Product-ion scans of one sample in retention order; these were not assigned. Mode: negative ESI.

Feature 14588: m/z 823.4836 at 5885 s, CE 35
Mz 512.560 Int 8, Mz 513.401 Int 8, Mz 545.231 Int 24, Mz 563.510 Int 11, Mz 641.185 Int 11, Mz 687.310 Int 11, Mz 717.035 Int 6, Mz 730.441 Int 11, Mz 738.438 Int 13, Mz 762.536 Int 9, Mz 769.138 Int 7, Mz 776.346 Int 44, Mz 777.548 Int 40, Mz 784.781 Int 16, Mz 786.664 Int 74, Mz 787.659 Int 27, Mz 788.602 Int 14, Mz 795.590 Int 8, Mz 805.528 Int 100, Mz 806.260 Int 7, Mz 814.964 Int 9, Mz 817.726 Int 6

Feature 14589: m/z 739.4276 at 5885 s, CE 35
Mz 273.061 Int 2, Mz 277.158 Int 5, Mz 279.330 Int 4, Mz 280.283 Int 2, Mz 327.222 Int 2, Mz 349.330 Int 2, Mz 409.249 Int 2, Mz 417.470 Int 2, Mz 433.316 Int 8, Mz 437.178 Int 6, Mz 603.606 Int 2, Mz 617.875 Int 4, Mz 631.167 Int 2, Mz 649.837 Int 3, Mz 674.972 Int 2, Mz 677.173 Int 3, Mz 693.378 Int 100, Mz 695.438 Int 8, Mz 707.732 Int 2, Mz 719.195 Int 5, Mz 720.924 Int 3, Mz 723.583 Int 1

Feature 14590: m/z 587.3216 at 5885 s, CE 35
Mz 253.277 Int 11, Mz 293.261 Int 26, Mz 332.988 Int 4, Mz 349.393 Int 6, Mz 369.331 Int 7, Mz 416.989 Int 5, Mz 441.339 Int 5, Mz 471.198 Int 4, Mz 473.541 Int 7, Mz 489.653 Int 19, Mz 502.333 Int 17, Mz 513.121 Int 14, Mz 518.052 Int 7, Mz 527.641 Int 11, Mz 537.696 Int 20, Mz 541.116 Int 10, Mz 543.569 Int 16, Mz 545.336 Int 5, Mz 551.553 Int 100, Mz 552.611 Int 6, Mz 569.428 Int 33, Mz 570.245 Int 22

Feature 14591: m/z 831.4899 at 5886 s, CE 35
Mz 340.878 Int 4, Mz 537.336 Int 100, Mz 538.220 Int 7, Mz 575.328 Int 53, Mz 593.216 Int 6, Mz 609.898 Int 4, Mz 623.393 Int 6, Mz 637.393 Int 8, Mz 679.414 Int 6, Mz 705.547 Int 7, Mz 719.242 Int 11, Mz 722.560 Int 5, Mz 734.036 Int 5, Mz 747.271 Int 12, Mz 753.815 Int 4, Mz 761.420 Int 6, Mz 781.865 Int 6, Mz 784.391 Int 5, Mz 785.664 Int 5, Mz 794.849 Int 6, Mz 811.649 Int 5, Mz 813.395 Int 8

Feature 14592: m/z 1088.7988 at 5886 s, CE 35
Mz 635.777 Int 7, Mz 741.626 Int 26, Mz 744.210 Int 8, Mz 758.523 Int 30, Mz 759.585 Int 39, Mz 789.956 Int 51, Mz 883.749 Int 9, Mz 884.496 Int 16, Mz 929.182 Int 8, Mz 960.202 Int 6, Mz 989.667 Int 5, Mz 1017.805 Int 12, Mz 1042.805 Int 100, Mz 1043.823 Int 28, Mz 1054.925 Int 16, Mz 1073.102 Int 5, Mz 1073.958 Int 11, Mz 1075.510 Int 11

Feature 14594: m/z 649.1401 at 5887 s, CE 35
Mz 262.092 Int 6, Mz 279.235 Int 33, Mz 295.096 Int 7, Mz 321.139 Int 8, Mz 330.998 Int 8, Mz 349.068 Int 18, Mz 386.888 Int 10, Mz 397.456 Int 6, Mz 420.431 Int 7, Mz 474.293 Int 10, Mz 481.877 Int 6, Mz 507.590 Int 13, Mz 563.539 Int 5, Mz 591.811 Int 7, Mz 593.478 Int 13, Mz 594.529 Int 16, Mz 602.829 Int 10, Mz 605.418 Int 100, Mz 630.687 Int 20, Mz 631.332 Int 11, Mz 633.732 Int 5, Mz 640.226 Int 11

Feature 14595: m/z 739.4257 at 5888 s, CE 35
Mz 277.295 Int 6, Mz 279.147 Int 6, Mz 421.128 Int 2, Mz 433.273 Int 2, Mz 439.885 Int 3, Mz 467.182 Int 3, Mz 477.562 Int 4, Mz 513.374 Int 2, Mz 516.231 Int 3, Mz 547.492 Int 3, Mz 554.356 Int 4, Mz 555.713 Int 2, Mz 575.463 Int 3, Mz 652.217 Int 3, Mz 669.416 Int 4, Mz 677.837 Int 2, Mz 693.206 Int 100, Mz 693.844 Int 5, Mz 715.137 Int 3, Mz 719.150 Int 3, Mz 720.847 Int 11, Mz 721.707 Int 3

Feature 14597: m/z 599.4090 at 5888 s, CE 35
Mz 197.222 Int 5, Mz 255.015 Int 4, Mz 285.094 Int 4, Mz 403.384 Int 7, Mz 415.482 Int 4, Mz 419.458 Int 4, Mz 431.278 Int 5, Mz 449.245 Int 4, Mz 497.851 Int 5, Mz 499.442 Int 4, Mz 525.375 Int 5, Mz 537.270 Int 8, Mz 539.507 Int 10, Mz 541.645 Int 21, Mz 545.597 Int 5, Mz 553.437 Int 16, Mz 555.558 Int 6, Mz 563.371 Int 57, Mz 567.338 Int 4, Mz 579.318 Int 5, Mz 581.445 Int 100, Mz 583.615 Int 5

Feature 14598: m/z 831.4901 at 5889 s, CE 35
Mz 439.485 Int 4, Mz 484.756 Int 3, Mz 536.694 Int 12, Mz 537.484 Int 100, Mz 575.380 Int 40, Mz 637.455 Int 4, Mz 679.750 Int 4, Mz 681.188 Int 3, Mz 693.675 Int 3, Mz 694.531 Int 5, Mz 719.584 Int 6, Mz 721.460 Int 4, Mz 733.621 Int 6, Mz 741.244 Int 4, Mz 743.860 Int 4, Mz 759.654 Int 4, Mz 761.595 Int 15, Mz 762.530 Int 8, Mz 785.665 Int 11, Mz 787.302 Int 9, Mz 795.081 Int 4, Mz 812.981 Int 3

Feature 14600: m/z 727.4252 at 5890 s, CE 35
Mz 277.320 Int 100, Mz 291.073 Int 14, Mz 405.291 Int 20, Mz 444.943 Int 16, Mz 473.375 Int 20, Mz 497.442 Int 9, Mz 503.110 Int 11, Mz 579.462 Int 9, Mz 581.434 Int 10, Mz 595.689 Int 14, Mz 643.357 Int 29, Mz 644.049 Int 10, Mz 657.124 Int 9, Mz 674.525 Int 9, Mz 681.023 Int 45, Mz 682.811 Int 17, Mz 683.419 Int 16, Mz 684.331 Int 18, Mz 695.433 Int 12, Mz 709.305 Int 55, Mz 710.064 Int 10, Mz 711.653 Int 9

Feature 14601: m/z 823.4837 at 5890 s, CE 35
Mz 408.169 Int 13, Mz 476.324 Int 12, Mz 479.297 Int 14, Mz 494.441 Int 15, Mz 542.055 Int 9, Mz 545.458 Int 5, Mz 658.742 Int 21, Mz 726.212 Int 12, Mz 728.669 Int 38, Mz 748.543 Int 8, Mz 755.296 Int 8, Mz 756.408 Int 7, Mz 773.973 Int 9, Mz 778.060 Int 43, Mz 778.704 Int 11, Mz 786.475 Int 28, Mz 787.372 Int 39, Mz 788.554 Int 100, Mz 803.750 Int 16, Mz 806.409 Int 54, Mz 807.603 Int 29, Mz 809.177 Int 6

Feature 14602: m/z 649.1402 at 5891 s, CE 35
Mz 255.294 Int 64, Mz 279.240 Int 18, Mz 349.186 Int 22, Mz 387.320 Int 18, Mz 472.080 Int 9, Mz 534.487 Int 7, Mz 562.172 Int 6, Mz 563.342 Int 6, Mz 565.300 Int 15, Mz 569.391 Int 10, Mz 588.251 Int 6, Mz 595.349 Int 13, Mz 598.591 Int 8, Mz 603.268 Int 8, Mz 605.259 Int 100, Mz 606.760 Int 7, Mz 607.519 Int 7, Mz 610.272 Int 9, Mz 613.549 Int 14, Mz 616.452 Int 18, Mz 630.578 Int 13, Mz 631.710 Int 8

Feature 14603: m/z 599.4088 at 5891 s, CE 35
Mz 250.292 Int 4, Mz 261.279 Int 2, Mz 300.133 Int 4, Mz 309.236 Int 3, Mz 315.342 Int 3, Mz 351.309 Int 5, Mz 375.336 Int 4, Mz 471.246 Int 6, Mz 525.553 Int 7, Mz 527.398 Int 4, Mz 529.612 Int 5, Mz 541.692 Int 7, Mz 545.723 Int 3, Mz 551.433 Int 3, Mz 553.466 Int 11, Mz 555.317 Int 9, Mz 557.716 Int 4, Mz 563.355 Int 39, Mz 570.697 Int 4, Mz 581.467 Int 100, Mz 584.416 Int 5, Mz 594.379 Int 5

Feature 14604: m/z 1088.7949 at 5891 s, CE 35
Mz 456.198 Int 5, Mz 532.518 Int 9, Mz 572.630 Int 15, Mz 702.391 Int 9, Mz 712.662 Int 28, Mz 713.833 Int 10, Mz 716.825 Int 4, Mz 740.628 Int 26, Mz 758.580 Int 12, Mz 759.330 Int 10, Mz 761.760 Int 8, Mz 835.588 Int 4, Mz 837.769 Int 12, Mz 978.343 Int 9, Mz 1005.079 Int 22, Mz 1016.032 Int 5, Mz 1043.469 Int 100, Mz 1061.543 Int 41, Mz 1071.502 Int 25, Mz 1072.171 Int 9, Mz 1084.901 Int 3

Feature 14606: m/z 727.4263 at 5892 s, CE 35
Mz 277.315 Int 100, Mz 390.274 Int 11, Mz 405.235 Int 17, Mz 413.253 Int 9, Mz 443.067 Int 10, Mz 457.663 Int 12, Mz 460.430 Int 17, Mz 465.161 Int 9, Mz 475.296 Int 14, Mz 480.276 Int 12, Mz 529.384 Int 8, Mz 549.574 Int 8, Mz 579.555 Int 10, Mz 580.396 Int 19, Mz 581.570 Int 31, Mz 643.392 Int 19, Mz 660.065 Int 16, Mz 680.908 Int 29, Mz 683.376 Int 31, Mz 708.797 Int 12, Mz 709.597 Int 29, Mz 710.934 Int 22

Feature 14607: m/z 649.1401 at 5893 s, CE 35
Mz 235.212 Int 12, Mz 236.008 Int 12, Mz 255.297 Int 62, Mz 279.274 Int 46, Mz 340.219 Int 16, Mz 349.207 Int 21, Mz 367.153 Int 8, Mz 387.202 Int 22, Mz 407.299 Int 10, Mz 411.002 Int 9, Mz 517.313 Int 13, Mz 527.391 Int 8, Mz 531.503 Int 12, Mz 564.481 Int 9, Mz 589.430 Int 9, Mz 593.553 Int 16, Mz 594.619 Int 16, Mz 602.281 Int 28, Mz 603.258 Int 24, Mz 605.290 Int 100, Mz 612.541 Int 32, Mz 631.203 Int 39

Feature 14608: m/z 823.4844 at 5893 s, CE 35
Mz 339.262 Int 14, Mz 409.252 Int 24, Mz 494.212 Int 15, Mz 554.679 Int 7, Mz 572.530 Int 7, Mz 608.358 Int 13, Mz 655.998 Int 11, Mz 666.304 Int 14, Mz 708.439 Int 16, Mz 739.746 Int 7, Mz 748.097 Int 14, Mz 749.415 Int 22, Mz 762.517 Int 29, Mz 778.869 Int 58, Mz 780.306 Int 15, Mz 786.540 Int 100, Mz 787.688 Int 49, Mz 788.733 Int 78, Mz 789.502 Int 21, Mz 806.095 Int 65, Mz 806.721 Int 36, Mz 817.554 Int 7

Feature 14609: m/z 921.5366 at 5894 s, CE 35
Mz 415.176 Int 4, Mz 431.530 Int 6, Mz 433.392 Int 15, Mz 449.381 Int 1, Mz 487.372 Int 6, Mz 489.328 Int 9, Mz 505.435 Int 6, Mz 507.378 Int 5, Mz 549.501 Int 2, Mz 633.552 Int 1, Mz 635.602 Int 2, Mz 693.524 Int 1, Mz 735.303 Int 1, Mz 748.409 Int 3, Mz 757.649 Int 6, Mz 775.587 Int 100, Mz 790.350 Int 1, Mz 831.505 Int 2, Mz 864.083 Int 2, Mz 885.560 Int 2, Mz 903.033 Int 2, Mz 904.113 Int 2

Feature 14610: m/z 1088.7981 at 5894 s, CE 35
Mz 572.844 Int 31, Mz 603.569 Int 13, Mz 629.428 Int 18, Mz 669.467 Int 14, Mz 712.220 Int 24, Mz 727.830 Int 7, Mz 758.632 Int 7, Mz 759.641 Int 24, Mz 776.529 Int 6, Mz 789.545 Int 17, Mz 832.583 Int 16, Mz 836.628 Int 8, Mz 916.195 Int 8, Mz 949.329 Int 7, Mz 1005.097 Int 12, Mz 1015.577 Int 6, Mz 1042.530 Int 28, Mz 1043.908 Int 100, Mz 1045.621 Int 8, Mz 1057.363 Int 27, Mz 1071.234 Int 20, Mz 1072.565 Int 8

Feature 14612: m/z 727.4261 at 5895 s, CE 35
Mz 277.304 Int 100, Mz 291.328 Int 13, Mz 377.397 Int 13, Mz 405.314 Int 10, Mz 467.281 Int 31, Mz 495.302 Int 10, Mz 580.011 Int 25, Mz 581.160 Int 82, Mz 603.148 Int 13, Mz 609.444 Int 12, Mz 635.825 Int 14, Mz 637.199 Int 19, Mz 667.496 Int 15, Mz 680.678 Int 33, Mz 681.407 Int 16, Mz 683.113 Int 12, Mz 685.186 Int 13, Mz 703.961 Int 50, Mz 708.854 Int 26, Mz 709.631 Int 30, Mz 711.513 Int 18, Mz 719.294 Int 13

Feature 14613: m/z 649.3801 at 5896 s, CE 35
Mz 255.208 Int 30, Mz 349.134 Int 13, Mz 387.263 Int 10, Mz 392.951 Int 6, Mz 441.139 Int 8, Mz 503.366 Int 16, Mz 522.291 Int 6, Mz 531.499 Int 4, Mz 533.281 Int 4, Mz 563.316 Int 5, Mz 575.220 Int 13, Mz 576.482 Int 5, Mz 589.627 Int 11, Mz 593.668 Int 4, Mz 603.294 Int 17, Mz 605.325 Int 100, Mz 614.419 Int 9, Mz 620.278 Int 4, Mz 625.795 Int 4, Mz 630.759 Int 7, Mz 631.493 Int 26, Mz 640.419 Int 6

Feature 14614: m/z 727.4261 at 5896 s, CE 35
Mz 277.253 Int 98, Mz 278.210 Int 17, Mz 291.023 Int 11, Mz 405.061 Int 7, Mz 447.015 Int 5, Mz 449.259 Int 6, Mz 468.151 Int 9, Mz 475.440 Int 6, Mz 530.494 Int 6, Mz 582.258 Int 31, Mz 637.796 Int 7, Mz 643.352 Int 6, Mz 654.054 Int 5, Mz 667.312 Int 10, Mz 670.137 Int 6, Mz 681.440 Int 14, Mz 682.555 Int 100, Mz 683.488 Int 10, Mz 709.667 Int 27, Mz 710.811 Int 18, Mz 713.629 Int 10, Mz 719.640 Int 9

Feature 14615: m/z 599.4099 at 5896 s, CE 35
Mz 243.220 Int 3, Mz 261.268 Int 5, Mz 285.288 Int 3, Mz 369.315 Int 3, Mz 377.315 Int 3, Mz 421.339 Int 3, Mz 429.486 Int 3, Mz 497.400 Int 5, Mz 519.450 Int 5, Mz 521.390 Int 7, Mz 523.486 Int 5, Mz 525.349 Int 5, Mz 530.411 Int 4, Mz 537.281 Int 5, Mz 539.546 Int 9, Mz 541.587 Int 6, Mz 553.404 Int 16, Mz 555.495 Int 7, Mz 563.524 Int 40, Mz 568.570 Int 3, Mz 581.558 Int 100, Mz 584.427 Int 3

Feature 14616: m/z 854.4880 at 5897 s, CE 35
Mz 478.303 Int 11, Mz 479.284 Int 4, Mz 480.579 Int 2, Mz 488.145 Int 2, Mz 506.492 Int 3, Mz 524.201 Int 25, Mz 525.378 Int 4, Mz 758.486 Int 8, Mz 759.526 Int 7, Mz 765.216 Int 1, Mz 791.317 Int 4, Mz 793.088 Int 4, Mz 796.588 Int 2, Mz 808.395 Int 72, Mz 809.513 Int 100, Mz 810.741 Int 3, Mz 818.532 Int 8, Mz 819.575 Int 4, Mz 826.205 Int 4, Mz 827.102 Int 2, Mz 836.513 Int 3, Mz 837.440 Int 3

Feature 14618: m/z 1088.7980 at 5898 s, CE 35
Mz 420.020 Int 3, Mz 476.040 Int 4, Mz 562.584 Int 4, Mz 571.467 Int 2, Mz 672.593 Int 4, Mz 689.818 Int 2, Mz 712.155 Int 2, Mz 712.763 Int 2, Mz 714.820 Int 3, Mz 758.395 Int 2, Mz 759.459 Int 6, Mz 760.570 Int 18, Mz 778.410 Int 4, Mz 813.717 Int 2, Mz 986.769 Int 4, Mz 1004.275 Int 6, Mz 1016.359 Int 1, Mz 1022.285 Int 6, Mz 1044.680 Int 100, Mz 1062.180 Int 6, Mz 1069.492 Int 9, Mz 1072.331 Int 2

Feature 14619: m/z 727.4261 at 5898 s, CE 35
Mz 277.228 Int 100, Mz 278.347 Int 23, Mz 291.269 Int 15, Mz 403.249 Int 9, Mz 405.374 Int 30, Mz 449.258 Int 8, Mz 450.228 Int 7, Mz 461.384 Int 6, Mz 471.332 Int 6, Mz 486.375 Int 4, Mz 581.724 Int 8, Mz 609.557 Int 9, Mz 635.455 Int 6, Mz 639.613 Int 6, Mz 647.189 Int 5, Mz 667.594 Int 10, Mz 668.356 Int 5, Mz 682.345 Int 81, Mz 709.319 Int 16, Mz 710.426 Int 19, Mz 711.352 Int 8, Mz 714.506 Int 6

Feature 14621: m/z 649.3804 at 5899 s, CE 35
Mz 235.015 Int 7, Mz 279.259 Int 6, Mz 285.167 Int 2, Mz 349.316 Int 14, Mz 387.305 Int 4, Mz 522.024 Int 3, Mz 565.018 Int 3, Mz 575.199 Int 5, Mz 581.410 Int 3, Mz 589.690 Int 14, Mz 593.318 Int 3, Mz 595.331 Int 3, Mz 603.305 Int 12, Mz 605.225 Int 100, Mz 606.523 Int 2, Mz 613.229 Int 7, Mz 619.616 Int 5, Mz 622.618 Int 3, Mz 625.586 Int 7, Mz 630.753 Int 3, Mz 631.544 Int 9, Mz 641.917 Int 2

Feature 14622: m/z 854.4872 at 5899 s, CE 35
Mz 297.120 Int 1, Mz 478.313 Int 5, Mz 479.387 Int 3, Mz 524.114 Int 13, Mz 525.221 Int 14, Mz 543.207 Int 1, Mz 713.535 Int 1, Mz 723.859 Int 1, Mz 758.331 Int 5, Mz 759.549 Int 8, Mz 779.352 Int 2, Mz 791.896 Int 1, Mz 797.877 Int 1, Mz 808.504 Int 41, Mz 809.458 Int 100, Mz 810.203 Int 2, Mz 816.578 Int 3, Mz 835.025 Int 2, Mz 836.336 Int 1, Mz 836.971 Int 2, Mz 837.715 Int 1, Mz 839.301 Int 2

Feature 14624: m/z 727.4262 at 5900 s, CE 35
Mz 277.280 Int 100, Mz 278.267 Int 17, Mz 291.288 Int 8, Mz 331.205 Int 10, Mz 405.236 Int 34, Mz 423.321 Int 7, Mz 449.311 Int 11, Mz 467.200 Int 4, Mz 521.737 Int 4, Mz 547.211 Int 12, Mz 582.266 Int 7, Mz 658.679 Int 5, Mz 667.273 Int 11, Mz 681.468 Int 6, Mz 682.538 Int 62, Mz 684.491 Int 7, Mz 691.501 Int 4, Mz 695.773 Int 4, Mz 707.372 Int 4, Mz 709.574 Int 21, Mz 710.632 Int 6, Mz 713.615 Int 6

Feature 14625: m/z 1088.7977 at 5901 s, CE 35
Mz 418.366 Int 6, Mz 536.794 Int 3, Mz 558.570 Int 4, Mz 712.609 Int 4, Mz 714.187 Int 16, Mz 724.689 Int 8, Mz 742.211 Int 11, Mz 758.669 Int 19, Mz 759.501 Int 3, Mz 760.477 Int 36, Mz 781.657 Int 3, Mz 799.296 Int 8, Mz 836.922 Int 7, Mz 841.952 Int 5, Mz 860.542 Int 3, Mz 1006.978 Int 8, Mz 1013.531 Int 5, Mz 1043.488 Int 11, Mz 1044.494 Int 100, Mz 1045.229 Int 7, Mz 1046.571 Int 5, Mz 1071.958 Int 14

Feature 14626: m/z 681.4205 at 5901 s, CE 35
Mz 211.192 Int 100, Mz 251.264 Int 87, Mz 253.196 Int 3, Mz 290.988 Int 3, Mz 402.256 Int 3, Mz 429.332 Int 58, Mz 447.252 Int 41, Mz 449.400 Int 4, Mz 487.202 Int 19, Mz 593.411 Int 4, Mz 595.408 Int 4, Mz 596.802 Int 4, Mz 615.359 Int 5, Mz 621.283 Int 3, Mz 625.901 Int 5, Mz 635.014 Int 13, Mz 637.149 Int 6, Mz 638.606 Int 3, Mz 660.886 Int 4, Mz 663.339 Int 24, Mz 664.189 Int 8, Mz 665.125 Int 3

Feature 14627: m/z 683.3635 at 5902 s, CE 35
Mz 211.239 Int 100, Mz 212.213 Int 35, Mz 268.988 Int 19, Mz 278.205 Int 29, Mz 279.245 Int 19, Mz 383.329 Int 77, Mz 429.393 Int 32, Mz 447.130 Int 24, Mz 480.988 Int 34, Mz 499.744 Int 18, Mz 565.612 Int 35, Mz 597.381 Int 20, Mz 606.621 Int 18, Mz 611.466 Int 33, Mz 621.364 Int 17, Mz 636.825 Int 36, Mz 637.473 Int 28, Mz 640.687 Int 17, Mz 647.322 Int 21, Mz 651.254 Int 23, Mz 651.957 Int 27, Mz 665.480 Int 31

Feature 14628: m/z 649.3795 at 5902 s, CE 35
Mz 190.945 Int 3, Mz 269.152 Int 3, Mz 279.348 Int 7, Mz 349.412 Int 8, Mz 395.661 Int 4, Mz 399.361 Int 3, Mz 450.706 Int 3, Mz 481.555 Int 2, Mz 484.242 Int 2, Mz 487.469 Int 4, Mz 503.356 Int 3, Mz 521.413 Int 5, Mz 525.385 Int 4, Mz 569.038 Int 3, Mz 577.147 Int 2, Mz 593.546 Int 8, Mz 595.650 Int 4, Mz 603.383 Int 8, Mz 605.184 Int 100, Mz 605.868 Int 3, Mz 611.317 Int 6, Mz 631.450 Int 28

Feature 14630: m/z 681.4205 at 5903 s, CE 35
Mz 211.156 Int 87, Mz 251.302 Int 100, Mz 253.200 Int 16, Mz 282.877 Int 5, Mz 351.393 Int 6, Mz 387.340 Int 4, Mz 417.486 Int 25, Mz 429.345 Int 73, Mz 447.246 Int 46, Mz 454.366 Int 6, Mz 487.170 Int 12, Mz 507.815 Int 4, Mz 509.668 Int 6, Mz 585.521 Int 4, Mz 607.254 Int 9, Mz 609.351 Int 7, Mz 617.185 Int 7, Mz 637.169 Int 21, Mz 645.247 Int 5, Mz 659.572 Int 6, Mz 661.019 Int 4, Mz 662.986 Int 10

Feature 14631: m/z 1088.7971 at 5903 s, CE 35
Mz 585.408 Int 5, Mz 713.432 Int 26, Mz 714.575 Int 8, Mz 731.835 Int 4, Mz 741.540 Int 4, Mz 746.654 Int 12, Mz 758.446 Int 26, Mz 759.640 Int 6, Mz 760.370 Int 33, Mz 790.745 Int 4, Mz 799.119 Int 4, Mz 836.837 Int 18, Mz 838.076 Int 4, Mz 859.474 Int 5, Mz 1006.597 Int 6, Mz 1026.129 Int 7, Mz 1028.928 Int 15, Mz 1035.494 Int 14, Mz 1043.789 Int 37, Mz 1044.737 Int 100, Mz 1046.559 Int 13, Mz 1074.763 Int 10

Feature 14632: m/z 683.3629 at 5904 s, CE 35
Mz 211.080 Int 22, Mz 212.244 Int 25, Mz 251.295 Int 44, Mz 252.248 Int 23, Mz 255.302 Int 100, Mz 269.183 Int 15, Mz 327.118 Int 11, Mz 383.185 Int 90, Mz 401.291 Int 18, Mz 429.464 Int 18, Mz 445.060 Int 11, Mz 447.304 Int 31, Mz 448.463 Int 32, Mz 449.202 Int 13, Mz 468.258 Int 12, Mz 486.944 Int 13, Mz 605.741 Int 10, Mz 623.496 Int 41, Mz 629.968 Int 10, Mz 654.357 Int 10, Mz 654.994 Int 19, Mz 665.494 Int 20

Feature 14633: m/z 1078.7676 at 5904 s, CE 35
Mz 380.124 Int 1, Mz 712.841 Int 2, Mz 733.700 Int 2, Mz 748.625 Int 4, Mz 749.610 Int 40, Mz 750.580 Int 100, Mz 822.587 Int 2, Mz 974.339 Int 3, Mz 1006.243 Int 1, Mz 1016.642 Int 1, Mz 1032.051 Int 1, Mz 1035.496 Int 3, Mz 1036.631 Int 3, Mz 1037.310 Int 2, Mz 1044.948 Int 1, Mz 1057.372 Int 2, Mz 1062.693 Int 7

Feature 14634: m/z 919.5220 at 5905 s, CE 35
Mz 413.333 Int 4, Mz 431.322 Int 5, Mz 487.528 Int 11, Mz 505.486 Int 16, Mz 649.727 Int 1, Mz 743.043 Int 1, Mz 755.530 Int 4, Mz 768.202 Int 1, Mz 773.536 Int 100, Mz 775.334 Int 1, Mz 857.707 Int 1

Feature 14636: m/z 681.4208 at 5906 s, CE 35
Mz 211.126 Int 71, Mz 251.134 Int 100, Mz 252.892 Int 9, Mz 303.832 Int 3, Mz 337.244 Int 3, Mz 402.359 Int 2, Mz 413.133 Int 2, Mz 417.188 Int 6, Mz 417.795 Int 5, Mz 429.245 Int 49, Mz 443.183 Int 2, Mz 447.187 Int 59, Mz 452.978 Int 3, Mz 480.382 Int 2, Mz 487.239 Int 17, Mz 565.440 Int 2, Mz 613.531 Int 2, Mz 617.458 Int 2, Mz 637.420 Int 21, Mz 649.369 Int 3, Mz 663.284 Int 7, Mz 665.295 Int 6

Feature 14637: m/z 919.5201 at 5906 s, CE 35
Mz 345.323 Int 1, Mz 413.441 Int 7, Mz 431.300 Int 6, Mz 487.391 Int 8, Mz 505.476 Int 16, Mz 755.564 Int 5, Mz 773.523 Int 100, Mz 785.477 Int 1

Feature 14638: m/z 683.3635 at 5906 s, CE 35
Mz 211.188 Int 25, Mz 212.264 Int 26, Mz 235.267 Int 7, Mz 251.171 Int 34, Mz 252.229 Int 18, Mz 255.293 Int 100, Mz 269.219 Int 11, Mz 272.273 Int 7, Mz 383.269 Int 24, Mz 418.143 Int 18, Mz 429.245 Int 31, Mz 447.481 Int 25, Mz 448.338 Int 13, Mz 565.259 Int 17, Mz 599.763 Int 6, Mz 603.242 Int 7, Mz 623.428 Int 7, Mz 638.839 Int 8, Mz 647.346 Int 8, Mz 665.494 Int 73, Mz 666.453 Int 7, Mz 676.134 Int 7

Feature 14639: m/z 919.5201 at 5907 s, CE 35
Mz 413.360 Int 4, Mz 431.374 Int 11, Mz 432.352 Int 2, Mz 487.477 Int 10, Mz 488.399 Int 2, Mz 505.389 Int 18, Mz 506.501 Int 5, Mz 755.581 Int 5, Mz 756.400 Int 6, Mz 773.568 Int 100, Mz 774.553 Int 49

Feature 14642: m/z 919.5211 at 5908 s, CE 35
Mz 413.237 Int 6, Mz 431.387 Int 8, Mz 487.425 Int 11, Mz 505.348 Int 16, Mz 755.670 Int 6, Mz 773.548 Int 100

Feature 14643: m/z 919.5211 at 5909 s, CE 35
Mz 413.339 Int 6, Mz 431.391 Int 7, Mz 432.384 Int 1, Mz 487.345 Int 11, Mz 488.437 Int 3, Mz 505.377 Int 23, Mz 506.381 Int 5, Mz 755.485 Int 5, Mz 756.647 Int 1, Mz 773.547 Int 100, Mz 774.595 Int 45

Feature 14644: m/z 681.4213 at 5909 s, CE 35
Mz 211.188 Int 86, Mz 212.204 Int 27, Mz 251.230 Int 100, Mz 253.294 Int 6, Mz 273.343 Int 10, Mz 387.452 Int 7, Mz 411.379 Int 4, Mz 418.894 Int 5, Mz 429.397 Int 39, Mz 430.372 Int 22, Mz 446.452 Int 4, Mz 447.402 Int 35, Mz 448.294 Int 23, Mz 487.208 Int 15, Mz 566.358 Int 5, Mz 598.266 Int 4, Mz 604.517 Int 6, Mz 606.251 Int 5, Mz 607.705 Int 7, Mz 638.366 Int 14, Mz 664.095 Int 7, Mz 665.033 Int 4

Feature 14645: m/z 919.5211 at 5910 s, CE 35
Mz 286.340 Int 2, Mz 413.282 Int 4, Mz 414.389 Int 4, Mz 415.404 Int 2, Mz 431.363 Int 5, Mz 432.360 Int 7, Mz 433.486 Int 2, Mz 487.438 Int 10, Mz 488.538 Int 4, Mz 489.339 Int 3, Mz 505.559 Int 12, Mz 506.476 Int 13, Mz 507.541 Int 6, Mz 727.202 Int 2, Mz 756.546 Int 4, Mz 757.502 Int 5, Mz 773.757 Int 28, Mz 774.556 Int 100, Mz 775.651 Int 67, Mz 778.504 Int 1, Mz 800.702 Int 1, Mz 903.699 Int 1

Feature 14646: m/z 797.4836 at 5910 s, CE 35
Mz 267.076 Int 4, Mz 285.150 Int 2, Mz 413.260 Int 52, Mz 431.460 Int 56, Mz 487.330 Int 89, Mz 505.341 Int 100, Mz 505.969 Int 3, Mz 513.461 Int 3, Mz 517.524 Int 3, Mz 533.385 Int 3, Mz 705.605 Int 6, Mz 708.464 Int 2, Mz 723.566 Int 18, Mz 729.235 Int 2, Mz 749.770 Int 3, Mz 751.099 Int 11, Mz 751.730 Int 20, Mz 753.297 Int 5, Mz 756.527 Int 3, Mz 761.518 Int 2, Mz 775.307 Int 5, Mz 779.250 Int 14

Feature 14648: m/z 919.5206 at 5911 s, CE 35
Mz 413.245 Int 4, Mz 414.330 Int 2, Mz 431.358 Int 9, Mz 432.388 Int 4, Mz 487.398 Int 12, Mz 488.477 Int 3, Mz 505.375 Int 20, Mz 506.372 Int 6, Mz 755.543 Int 6, Mz 756.621 Int 4, Mz 773.534 Int 100, Mz 774.550 Int 55

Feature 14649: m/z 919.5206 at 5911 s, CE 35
Mz 286.346 Int 2, Mz 413.433 Int 6, Mz 414.308 Int 9, Mz 415.358 Int 2, Mz 431.327 Int 10, Mz 432.476 Int 11, Mz 433.436 Int 3, Mz 487.422 Int 11, Mz 488.522 Int 6, Mz 489.463 Int 4, Mz 505.406 Int 19, Mz 506.391 Int 13, Mz 507.450 Int 12, Mz 643.149 Int 2, Mz 756.392 Int 5, Mz 757.409 Int 3, Mz 773.774 Int 33, Mz 774.644 Int 100, Mz 775.642 Int 92, Mz 862.460 Int 1, Mz 877.450 Int 3

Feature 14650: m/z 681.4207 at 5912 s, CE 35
Mz 211.245 Int 100, Mz 212.119 Int 29, Mz 215.052 Int 6, Mz 251.298 Int 80, Mz 252.307 Int 31, Mz 254.083 Int 7, Mz 418.443 Int 14, Mz 429.315 Int 39, Mz 430.302 Int 24, Mz 447.087 Int 50, Mz 448.398 Int 31, Mz 487.352 Int 5, Mz 488.254 Int 6, Mz 507.477 Int 7, Mz 556.586 Int 5, Mz 559.858 Int 7, Mz 573.076 Int 7, Mz 577.233 Int 5, Mz 622.449 Int 5, Mz 636.637 Int 4, Mz 638.220 Int 13, Mz 664.580 Int 11

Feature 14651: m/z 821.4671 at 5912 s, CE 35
Mz 277.208 Int 9, Mz 289.303 Int 53, Mz 307.317 Int 11, Mz 476.486 Int 7, Mz 507.297 Int 12, Mz 509.540 Int 5, Mz 536.708 Int 18, Mz 581.365 Int 9, Mz 599.597 Int 5, Mz 624.145 Int 6, Mz 659.841 Int 19, Mz 715.805 Int 6, Mz 729.346 Int 10, Mz 758.219 Int 7, Mz 767.585 Int 20, Mz 771.358 Int 6, Mz 775.041 Int 72, Mz 775.646 Int 100, Mz 777.498 Int 38, Mz 785.658 Int 8, Mz 803.095 Int 24, Mz 804.102 Int 19

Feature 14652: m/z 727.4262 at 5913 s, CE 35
Mz 277.347 Int 100, Mz 278.267 Int 28, Mz 279.145 Int 7, Mz 292.273 Int 25, Mz 406.212 Int 13, Mz 431.331 Int 7, Mz 517.315 Int 7, Mz 533.348 Int 6, Mz 545.366 Int 6, Mz 645.472 Int 7, Mz 652.606 Int 12, Mz 653.560 Int 6, Mz 674.722 Int 11, Mz 682.108 Int 9, Mz 682.802 Int 31, Mz 683.726 Int 23, Mz 685.518 Int 26, Mz 693.297 Int 10, Mz 710.575 Int 24, Mz 711.713 Int 20, Mz 713.710 Int 9, Mz 720.118 Int 12

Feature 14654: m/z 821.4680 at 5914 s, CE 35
Mz 289.306 Int 25, Mz 307.336 Int 4, Mz 327.313 Int 3, Mz 402.022 Int 4, Mz 463.453 Int 12, Mz 474.733 Int 5, Mz 507.174 Int 4, Mz 525.230 Int 8, Mz 543.407 Int 3, Mz 565.596 Int 5, Mz 644.521 Int 4, Mz 700.266 Int 3, Mz 731.307 Int 11, Mz 757.269 Int 19, Mz 758.258 Int 6, Mz 775.377 Int 100, Mz 777.742 Int 4, Mz 786.199 Int 6, Mz 787.005 Int 5, Mz 802.714 Int 6, Mz 803.702 Int 12, Mz 804.551 Int 10

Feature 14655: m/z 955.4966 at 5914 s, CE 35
Mz 506.996 Int 20, Mz 610.640 Int 17, Mz 627.317 Int 16, Mz 671.371 Int 31, Mz 700.461 Int 60, Mz 764.363 Int 31, Mz 793.080 Int 55, Mz 815.823 Int 41, Mz 878.227 Int 36, Mz 879.174 Int 15, Mz 879.883 Int 9, Mz 923.518 Int 100, Mz 936.713 Int 13, Mz 938.325 Int 14

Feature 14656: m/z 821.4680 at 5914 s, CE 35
Mz 289.253 Int 40, Mz 290.188 Int 10, Mz 307.351 Int 11, Mz 513.212 Int 10, Mz 554.514 Int 10, Mz 582.498 Int 12, Mz 637.958 Int 12, Mz 678.591 Int 11, Mz 691.695 Int 9, Mz 694.488 Int 10, Mz 730.482 Int 14, Mz 757.342 Int 52, Mz 758.502 Int 11, Mz 775.551 Int 28, Mz 776.443 Int 54, Mz 781.894 Int 9, Mz 784.901 Int 13, Mz 786.522 Int 100, Mz 787.861 Int 12, Mz 803.627 Int 45, Mz 804.670 Int 33, Mz 806.173 Int 20

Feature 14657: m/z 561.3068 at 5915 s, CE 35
Mz 255.132 Int 24, Mz 274.093 Int 10, Mz 325.154 Int 13, Mz 326.276 Int 34, Mz 341.040 Int 29, Mz 343.265 Int 12, Mz 353.712 Int 11, Mz 415.675 Int 16, Mz 431.462 Int 16, Mz 485.227 Int 39, Mz 487.119 Int 30, Mz 489.363 Int 35, Mz 498.321 Int 15, Mz 499.559 Int 23, Mz 513.994 Int 18, Mz 515.247 Int 100, Mz 516.048 Int 18, Mz 517.471 Int 49, Mz 533.333 Int 10, Mz 543.154 Int 75, Mz 544.378 Int 16, Mz 545.479 Int 20

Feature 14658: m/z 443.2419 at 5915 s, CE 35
Mz 178.941 Int 12, Mz 231.090 Int 8, Mz 299.217 Int 9, Mz 313.318 Int 9, Mz 335.108 Int 9, Mz 339.308 Int 13, Mz 341.170 Int 21, Mz 355.260 Int 44, Mz 364.250 Int 24, Mz 371.383 Int 9, Mz 381.361 Int 18, Mz 383.349 Int 9, Mz 384.995 Int 13, Mz 388.383 Int 12, Mz 389.247 Int 44, Mz 397.407 Int 15, Mz 399.204 Int 100, Mz 407.147 Int 46, Mz 407.799 Int 29, Mz 412.251 Int 10, Mz 415.450 Int 23, Mz 425.350 Int 86

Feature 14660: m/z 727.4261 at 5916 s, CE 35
Mz 277.253 Int 100, Mz 291.239 Int 10, Mz 349.280 Int 6, Mz 401.338 Int 4, Mz 404.753 Int 5, Mz 405.358 Int 32, Mz 423.431 Int 8, Mz 432.366 Int 4, Mz 449.470 Int 10, Mz 539.420 Int 5, Mz 609.399 Int 7, Mz 630.752 Int 4, Mz 641.585 Int 6, Mz 655.594 Int 4, Mz 663.036 Int 4, Mz 667.699 Int 14, Mz 681.389 Int 38, Mz 682.975 Int 11, Mz 683.700 Int 6, Mz 695.397 Int 4, Mz 708.745 Int 12, Mz 709.552 Int 26

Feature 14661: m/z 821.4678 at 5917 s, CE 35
Mz 249.204 Int 14, Mz 253.033 Int 4, Mz 271.206 Int 4, Mz 289.192 Int 41, Mz 307.366 Int 3, Mz 457.356 Int 4, Mz 507.369 Int 13, Mz 516.001 Int 4, Mz 525.271 Int 10, Mz 543.325 Int 3, Mz 560.364 Int 11, Mz 653.802 Int 3, Mz 699.490 Int 4, Mz 737.576 Int 6, Mz 757.347 Int 56, Mz 775.256 Int 100, Mz 784.604 Int 4, Mz 785.672 Int 8, Mz 786.345 Int 7, Mz 789.253 Int 4, Mz 803.613 Int 26, Mz 804.494 Int 4

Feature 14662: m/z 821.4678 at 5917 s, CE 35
Mz 289.123 Int 37, Mz 291.196 Int 8, Mz 307.255 Int 9, Mz 435.200 Int 10, Mz 523.294 Int 12, Mz 526.463 Int 13, Mz 593.444 Int 9, Mz 595.176 Int 10, Mz 622.425 Int 10, Mz 717.646 Int 13, Mz 730.557 Int 10, Mz 757.200 Int 26, Mz 758.530 Int 64, Mz 769.758 Int 10, Mz 775.354 Int 64, Mz 776.222 Int 100, Mz 786.447 Int 69, Mz 790.775 Int 24, Mz 798.077 Int 21, Mz 803.768 Int 41, Mz 804.454 Int 51, Mz 808.308 Int 12

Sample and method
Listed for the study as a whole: Petroselinum crispum, blank sample
Instrument: LTQ-FT (Thermo Fisher Scientific)
Sample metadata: organism: Petroselinum crispum; cultivar: Paramount; treatment: cultivation shelf grown, 34S labeled
Study: LC-MS analysis of parsley
